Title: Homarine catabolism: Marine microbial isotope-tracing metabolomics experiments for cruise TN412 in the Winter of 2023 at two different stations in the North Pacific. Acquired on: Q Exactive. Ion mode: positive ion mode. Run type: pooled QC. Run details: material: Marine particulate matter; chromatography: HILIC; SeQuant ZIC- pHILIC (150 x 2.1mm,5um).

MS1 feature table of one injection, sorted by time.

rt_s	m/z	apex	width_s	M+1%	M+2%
878	418.893	2.4e4	27	-	-
879	122.007	6.9e4	126	-	-
879	290.035	2.7e4	18	-	-
880	141.001	2.4e5	16	-	-
880	339.264	3.4e4	59	-	-
880	226.180	2.9e4	11	-	-
881	296.926	5.0e4	52	-	-
881	336.326	2.9e4	50	-	-
882	218.949	5.0e4	41	-	-
882	197.017	4.4e4	42	-	-
882	122.097	2.8e4	7	-	-
883	140.972	4.8e4	70	-	-
883	374.904	4.2e4	71	-	-
883	256.059	3.8e4	17	-	-
884	119.040	5.9e4	83	-	-
884	91.030	4.2e4	42	-	-
884	200.968	3.1e4	31	-	-
885	180.964	3.4e4	41	-	-
887	214.984	3.5e4	35	-	-
887	194.988	2.6e4	10	-	-
887	273.960	2.4e4	47	-	-
887	232.912	2.4e4	11	-	-
887	356.007	2.4e4	18	-	-
888	175.144	2.7e4	14	-	-
889	90.092	1.1e5	13	-	-
891	88.076	2.3e5	14	-	-
891	178.986	3.8e4	68	-	-
891	156.991	3.7e4	59	-	-
891	219.983	3.6e4	35	-	-
892	120.024	4.1e4	65	-	-
893	143.040	2.0e5	96	-	-
893	274.944	2.6e4	98	-	-
894	61.040	2.4e5	6	-	-
894	95.025	6.3e4	156	-	-
895	204.913	1.1e5	4	-	-
895	239.923	6.4e4	4	-	-
896	284.870	1.1e5	4	-	-
896	224.979	4.0e4	3	-	-
896	180.895	3.7e4	4	-	-
896	257.933	1.1e5	4	-	-
